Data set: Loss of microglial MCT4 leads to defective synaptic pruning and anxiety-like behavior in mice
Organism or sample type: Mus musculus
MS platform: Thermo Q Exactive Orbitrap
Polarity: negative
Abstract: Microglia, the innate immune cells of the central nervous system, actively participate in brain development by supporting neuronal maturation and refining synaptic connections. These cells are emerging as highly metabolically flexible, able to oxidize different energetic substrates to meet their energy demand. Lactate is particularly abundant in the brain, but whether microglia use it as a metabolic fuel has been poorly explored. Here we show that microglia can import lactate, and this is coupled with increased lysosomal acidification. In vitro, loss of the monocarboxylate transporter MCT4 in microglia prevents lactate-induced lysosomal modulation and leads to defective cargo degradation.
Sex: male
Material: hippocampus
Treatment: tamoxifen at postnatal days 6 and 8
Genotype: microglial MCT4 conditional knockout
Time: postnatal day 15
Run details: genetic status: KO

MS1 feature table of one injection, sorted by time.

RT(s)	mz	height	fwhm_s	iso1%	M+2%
172	116.933	7.8e3	7	-	-
172	140.045	7.2e3	6	-	-
172	72.991	6.1e3	7	-	-
172	112.014	5.4e3	7	-	-
172	227.092	4.5e3	9	-	-
172	481.302	4.3e3	7	-	-
172	113.034	4.1e3	5	-	-
172	179.056	3.7e3	5	-	-
173	392.283	2.8e4	11	-	-
173	375.268	8.6e3	25	-	-
173	331.139	4.8e3	39	-	-
173	80.915	4.3e3	3	-	-
173	595.373	4.2e3	7	-	-
174	746.513	8.4e4	29	-	-
174	864.575	6.1e4	28	-	-
174	772.528	5.1e4	23	59	-
174	750.544	3.4e4	41	-	-
174	97.328	1.7e4	69	-	-
174	524.278	1.7e4	8	-	-
174	528.273	1.2e4	8	-	-
174	866.582	1.0e4	12	-	-
174	776.557	9.8e3	65	-	-
174	743.543	8.9e3	7	-	-
174	688.580	8.7e3	10	-	-
174	818.591	8.5e3	13	55	-
174	844.606	7.9e3	7	-	-
174	579.357	7.8e3	11	-	-
174	172.957	7.7e3	16	-	-
174	867.549	6.6e3	10	-	-
174	229.108	5.9e3	27	-	-
174	393.296	5.7e3	15	-	-
174	126.030	5.0e3	11	-	-
174	171.138	4.8e3	20	-	-
174	462.350	3.4e3	5	-	-
174	93.008	9.6e4	2	-	-
174	100.998	4.1e4	2	-	-
174	97.003	3.3e4	5	-	-
174	94.003	3.3e4	5	-	-
174	80.000	2.9e4	6	-	-
174	109.003	1.7e4	13	-	-
174	104.011	7.3e3	7	-	-
174	132.006	7.0e3	7	-	-
174	85.003	5.8e3	7	-	-
174	611.329	5.8e3	50	-	-
174	362.285	4.5e3	4	-	-
175	752.551	6.4e3	6	-	-
175	330.291	4.8e3	20	-	-
175	121.028	3.3e4	3	-	-
175	242.176	2.6e4	2	-	-
175	157.122	2.3e4	3	-	-
175	528.309	7.8e3	6	-	-
176	429.213	4.8e3	5	-	-
177	124.014	9.9e4	2	-	-
177	141.019	8.5e4	4	-	-
177	134.035	8.4e4	2	-	-
177	117.019	7.8e4	2	-	-
177	159.030	5.9e4	2	-	-
177	104.024	5.7e4	2	-	-
177	143.035	4.9e4	2	-	-
177	155.035	4.9e4	2	-	-
177	100.998	4.9e4	2	-	-
177	132.019	4.8e4	2	-	-
177	133.014	4.7e4	2	-	-
177	161.046	4.6e4	2	-	-
177	170.046	4.4e4	2	-	-
177	158.046	3.7e4	2	-	-
177	144.019	3.6e4	4	-	-
177	184.062	3.5e4	2	-	-
177	146.035	3.4e4	3	-	-
177	156.030	3.3e4	4	-	-
177	142.015	2.7e4	4	-	-
177	130.027	2.7e4	5	-	-
177	186.041	2.6e4	4	-	-
177	168.030	2.4e4	4	-	-
177	142.040	2.2e4	2	-	-
177	133.998	2.2e4	4	-	-
177	158.035	2.2e4	2	-	-
177	123.019	2.0e4	2	-	-
177	196.062	1.9e4	5	-	-
177	169.051	1.7e4	4	-	-
177	144.030	1.5e4	4	-	-
177	197.057	1.4e4	2	-	-
177	211.073	1.3e4	4	-	-
177	133.039	1.2e4	3	-	-
177	183.041	1.1e4	5	-	-
177	125.899	9.6e3	7	-	-
177	195.041	9.5e3	5	-	-
177	225.052	8.9e3	5	-	-
177	176.057	6.4e3	18	-	-
177	172.050	6.2e3	3	-	-
177	229.084	6.0e3	5	-	-
177	199.037	5.6e3	3	-	-
177	116.024	9.8e4	2	-	-
177	301.238	7.3e4	2	-	-
177	69.008	6.1e4	2	-	-
177	97.003	4.2e4	2	-	-
177	65.060	3.6e4	2	-	-
177	89.013	3.3e4	2	-	-
177	65.997	3.3e4	1	-	-
177	357.279	2.8e4	3	-	-
177	109.003	2.7e4	4	-	-
177	291.210	2.6e4	2	-	-
177	98.023	2.6e4	2	-	-
177	136.014	2.5e4	4	-	-
177	293.206	1.0e4	2	-	-
177	191.056	7.4e3	12	-	-
177	251.105	4.8e3	4	-	-
177	264.100	4.7e3	4	-	-
177	238.084	4.4e3	6	-	-
177	729.625	3.8e4	3	58	-
177	315.253	2.9e4	2	-	-
177	536.380	2.5e4	10	45	-
177	495.317	1.4e4	3	-	-
177	561.437	1.3e4	3	-	-
177	613.558	8.7e3	3	-	-
177	704.567	7.1e3	9	-	-
177	273.134	5.8e3	29	-	-
177	84.019	5.6e3	7	-	-
177	219.175	5.3e3	41	-	-
177	313.165	4.9e3	13	-	-
178	121.028	3.2e4	2	-	-
178	321.210	4.4e3	3	-	-
178	537.488	6.0e3	2	-	-
178	207.011	4.9e3	3	-	-
179	94.003	6.3e4	4	-	-
179	80.000	5.3e4	4	-	-
179	103.016	4.6e4	2	-	-
179	65.997	4.5e4	2	-	-
179	106.043	1.9e4	10	-	-
179	128.011	1.9e4	2	-	-
179	226.084	8.1e3	5	-	-
179	377.236	8.6e4	3	22	-
179	317.225	3.9e4	2	-	-
179	327.254	3.4e4	3	24	-
179	443.356	2.5e4	3	-	-
179	319.222	1.4e4	2	-	-
179	70.312	1.2e4	2	-	-
179	67.950	1.1e4	2	-	-
180	755.640	1.8e4	2	46	-
180	363.250	8.1e3	4	-	-
180	521.333	6.2e3	2	-	-
180	121.028	3.3e4	2	-	-
180	389.267	6.6e3	19	-	-
180	191.093	5.9e3	11	-	-
181	736.491	6.7e3	19	-	-
181	100.002	5.3e3	4	-	-
181	104.024	7.3e4	2	-	-
181	80.000	4.3e4	2	-	-
181	94.003	4.2e4	2	-	-
181	102.008	4.1e4	2	-	-
181	107.011	3.9e4	2	-	-
181	103.016	3.6e4	2	-	-
181	109.003	2.5e4	2	-	-
181	114.008	1.3e4	5	-	-
181	109.998	1.1e4	3	-	-
181	145.027	8.8e3	14	-	-
181	178.061	8.0e3	20	-	-
181	155.022	7.8e3	3	-	-
181	226.072	5.7e3	2	-	-
181	113.034	4.9e3	6	-	-
182	96.008	1.6e4	4	-	-
182	125.899	9.6e3	6	-	-
183	637.560	8.8e3	3	-	-
183	132.953	5.6e3	8	-	-
184	165.040	2.2e4	3	-	-
184	112.987	8.8e3	22	-	-
184	239.060	8.4e3	4	-	-
184	156.000	6.0e3	40	-	-
184	78.917	6.0e3	7	-	-
184	818.591	5.9e3	14	-	-
184	234.975	5.8e3	13	-	-
184	612.385	5.4e3	10	-	-
184	451.292	4.6e3	5	-	-
184	213.149	4.4e3	5	-	-
184	392.308	4.3e4	73	-	-
184	121.028	3.8e4	5	-	-
184	106.036	2.0e4	8	-	-
184	125.899	1.2e4	3	-	-
184	306.200	9.2e3	4	-	-
184	389.350	8.3e3	12	-	-
184	135.055	6.6e3	14	-	-
184	213.076	6.3e3	11	-	-
184	450.296	6.2e3	8	-	-
184	215.104	6.1e3	4	-	-
184	451.324	6.0e3	8	-	-
184	789.527	5.8e3	8	-	-
184	844.606	5.5e3	5	-	-
184	642.573	5.0e3	6	-	-
184	595.374	5.0e3	5	-	-
184	228.088	5.0e3	8	-	-
184	390.277	4.9e3	5	-	-
184	127.896	4.8e3	6	-	-
184	85.028	4.5e3	6	-	-
185	224.068	5.8e3	5	-	-
185	243.099	5.5e3	8	-	-
185	243.123	4.0e3	5	-	-
185	180.033	2.7e4	27	-	-
185	867.549	5.5e3	12	-	-
185	271.119	4.9e3	7	-	-
186	611.328	6.1e3	6	-	-
